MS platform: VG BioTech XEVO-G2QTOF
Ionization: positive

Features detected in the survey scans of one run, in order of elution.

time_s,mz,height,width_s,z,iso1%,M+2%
4,147.932,1.6e2,2,-,-,-
5,106.992,1.6e2,2,-,-,-
5,163.964,1.4e2,2,-,-,-
5,126.958,1.2e2,1,-,-,-
7,130.008,2.1e2,7,-,-,-
7,163.936,2.5e2,3,-,-,-
7,171.994,1.6e2,2,-,-,-
8,107.950,2.2e2,12,-,-,-
8,182.958,1.2e2,4,-,-,-
8,163.943,2.8e2,2,-,-,-
10,156.965,2.0e2,9,-,-,-
10,97.968,2.4e2,7,-,-,-
12,147.932,1.7e2,4,-,-,-
12,106.992,1.3e2,3,-,-,-
12,164.947,1.3e2,4,-,-,-
12,149.932,1.6e2,2,-,-,-
13,139.963,3.2e2,7,-,-,-
13,157.999,3.8e2,2,-,-,-
13,142.960,2.8e2,4,-,-,-
13,236.933,1.2e2,4,-,-,-
14,96.961,2.6e2,5,-,-,-
15,159.965,3.4e2,8,-,-,-
15,161.971,1.6e2,4,-,-,-
16,184.986,2.3e2,9,-,-,-
16,118.943,3.4e2,8,-,-,-
16,143.962,1.6e2,2,-,-,-
16,163.942,2.9e2,5,-,-,-
17,113.962,4.1e2,9,-,-,-
17,106.991,1.2e2,3,-,-,-
18,171.991,1.5e2,6,-,-,-
19,146.937,1.7e2,3,-,-,-
19,182.960,1.6e2,4,-,-,-
19,96.963,1.2e2,3,-,-,-
19,161.968,1.2e2,7,-,-,-
19,130.004,1.2e2,5,-,-,-
21,154.968,1.4e2,5,-,-,-
21,118.942,4.4e2,3,-,-,-
21,110.020,1.4e2,2,-,-,-
22,130.007,2.4e2,6,-,-,-
22,107.950,2.0e2,6,-,-,-
23,184.987,3.2e2,7,-,-,-
23,223.063,1.2e2,6,-,-,-
23,182.959,1.2e2,2,-,-,-
23,158.003,3.8e2,4,-,-,-
23,163.941,3.4e2,9,-,-,-
23,139.962,2.4e2,2,-,-,-
24,186.983,1.5e2,2,-,-,-
24,161.967,1.2e2,3,-,-,-
24,241.886,1.4e2,3,-,-,-
24,147.933,1.3e2,2,-,-,-
25,154.965,1.2e2,2,-,-,-
25,140.995,1.6e2,2,-,-,-
25,148.976,1.2e2,2,-,-,-
25,96.960,1.9e2,3,-,-,-
25,102.012,1.6e2,8,-,-,-
25,145.955,1.4e2,5,-,-,-
26,171.993,2.5e2,4,-,-,-
27,184.983,2.8e2,2,-,-,-
28,182.963,1.3e2,9,-,-,-
29,140.995,1.3e2,5,-,-,-
30,163.938,3.3e2,4,-,-,-
30,107.948,1.6e2,4,-,-,-
31,143.955,3.1e2,4,1,18,-
31,145.927,2.4e2,4,-,-,-
31,97.968,2.0e2,9,-,-,-
32,258.887,1.2e2,4,-,-,-
32,182.983,4.2e2,7,-,-,-
32,159.967,3.9e2,10,-,-,-
32,171.992,1.8e2,4,-,-,-
32,139.963,2.4e2,4,-,-,-
32,184.992,1.3e2,2,-,-,-
33,145.956,2.0e2,2,-,-,-
33,107.953,1.7e2,3,-,-,-
34,158.003,3.6e2,11,-,-,-
35,147.932,1.2e2,6,-,-,-
35,182.986,4.5e2,15,-,-,-
35,96.964,1.6e2,2,-,-,-
36,96.960,2.4e2,5,-,-,-
36,117.936,1.6e2,3,-,-,-
36,130.009,2.4e2,2,-,-,-
36,136.952,1.2e2,3,-,-,-
36,145.930,2.5e2,7,-,-,-
36,139.961,2.0e2,2,-,-,-
36,107.947,1.4e2,2,-,-,-
37,156.964,1.6e2,4,1,17,-
37,89.940,1.5e2,4,-,-,-
39,139.965,2.1e2,5,-,-,-
39,102.013,1.8e2,4,-,-,-
39,171.993,1.3e2,4,-,-,-
39,145.954,2.2e2,4,-,-,-
40,107.950,1.9e2,4,-,-,-
40,142.959,1.7e2,6,-,-,-
40,117.934,2.2e2,4,-,-,-
40,154.964,1.7e2,4,-,-,-
40,153.124,1.2e2,2,-,-,-
40,140.994,1.2e2,1,-,-,-
41,182.982,3.6e2,5,-,-,-
41,156.968,2.0e2,2,-,-,-
41,117.937,1.8e2,3,-,-,-
41,128.953,4.1e2,2,-,-,-
44,88.991,5.8e2,5,-,-,-
44,316.952,3.5e2,3,-,-,-
44,149.951,2.7e2,6,-,-,-
44,94.546,2.7e2,5,-,-,-
44,74.529,1.4e2,4,-,-,-
48,114.102,5.2e2,5,-,-,-
56,109.028,5.2e2,7,-,-,-
56,265.014,2.3e2,8,-,-,-
56,243.027,2.2e2,5,-,-,-
56,144.065,1.9e2,5,-,-,-
56,87.043,1.5e2,10,-,-,-
57,263.087,5.6e2,4,-,-,-
57,101.060,5.5e2,8,-,-,-
57,256.081,5.3e2,8,-,-,-
57,249.121,3.8e2,4,-,-,-
57,70.063,3.6e2,5,-,-,-
57,161.045,3.5e2,11,-,-,-
57,289.088,3.3e2,4,-,-,-
57,225.013,3.3e2,5,-,-,-
57,171.029,2.6e2,8,-,-,-
57,93.032,2.3e2,5,-,-,-
57,165.074,2.2e2,8,-,-,-
57,302.022,2.1e2,8,-,-,-
57,168.064,1.9e2,5,-,-,-
59,396.040,5.7e2,10,-,-,-
59,143.033,5.7e2,19,-,-,-
59,332.561,5.3e2,9,-,-,-
59,217.082,5.0e2,4,-,-,-
59,152.055,4.3e2,8,-,-,-
59,332.132,3.1e2,4,-,-,-
59,343.957,1.8e2,9,-,-,-
59,162.075,1.4e2,9,-,-,-
60,305.025,2.8e2,7,-,-,-
60,123.055,2.7e2,7,-,-,-
60,619.212,2.6e2,7,-,-,-
60,591.980,1.9e2,8,-,-,-
60,452.025,1.8e2,9,-,-,-
60,277.032,5.3e2,9,-,-,-
60,664.125,4.1e2,9,-,-,-
60,442.966,2.0e2,5,-,-,-
60,146.096,1.8e2,5,-,-,-
60,406.003,1.3e2,8,-,-,-
63,333.064,1.4e2,7,-,-,-
64,101.023,3.3e2,7,-,-,-
64,128.948,2.7e2,5,-,-,-
64,172.062,1.7e2,7,-,-,-
64,495.000,1.5e2,5,-,-,-
64,246.097,1.4e2,6,-,-,-
64,379.999,4.0e2,2,-,-,-
64,381.011,2.6e2,8,-,-,-
64,187.003,2.5e2,2,-,-,-
64,241.925,1.5e2,3,-,-,-
65,216.967,3.0e2,6,-,-,-
65,187.104,1.5e2,3,-,-,-
65,619.966,1.4e2,2,-,-,-
65,160.059,5.6e2,7,-,-,-
65,174.073,2.1e2,3,-,-,-
65,175.105,4.0e2,2,-,-,-
65,89.025,2.7e2,6,-,-,-
65,349.991,2.0e2,6,-,-,-
65,203.058,1.3e2,2,-,-,-
66,322.962,2.7e2,4,-,-,-
66,290.091,2.3e2,4,-,-,-
66,322.976,1.5e2,3,-,-,-
66,297.084,1.3e2,1,-,-,-
66,168.053,1.4e2,3,-,-,-
66,175.017,1.3e2,1,-,-,-
66,112.998,1.2e2,2,-,-,-
66,202.950,5.3e2,2,-,-,-
66,333.964,3.8e2,2,-,-,-
66,393.986,2.3e2,2,-,-,-
66,231.966,2.2e2,1,-,-,-
66,150.076,1.9e2,3,-,-,-
66,308.096,1.6e2,2,-,-,-
66,174.053,1.3e2,3,-,-,-
66,158.051,1.3e2,6,-,-,-
66,71.013,1.2e2,3,-,-,-
67,159.945,2.1e2,6,-,-,-
67,131.034,2.1e2,8,-,-,-
67,134.045,1.4e2,2,-,-,-
67,89.023,3.0e2,3,-,-,-
67,203.054,2.6e2,2,-,-,-
67,380.005,2.6e2,2,-,-,-
67,382.088,1.4e2,2,-,-,-
67,142.083,1.3e2,3,-,-,-
67,336.020,3.5e2,2,-,-,-
67,176.087,1.9e2,1,-,-,-
67,85.031,1.4e2,1,-,-,-
67,404.996,2.8e2,3,-,-,-
67,161.041,2.1e2,1,-,-,-
67,285.911,2.0e2,4,-,-,-
67,177.954,1.6e2,5,-,-,-
68,254.968,1.4e2,1,-,-,-
68,111.006,2.4e2,3,-,-,-
68,231.968,2.2e2,2,-,-,-
68,147.030,1.8e2,2,-,-,-
68,333.959,1.7e2,4,-,-,-
68,160.095,2.5e2,2,-,-,-
68,162.075,1.6e2,5,-,-,-
68,146.045,2.7e2,4,-,-,-
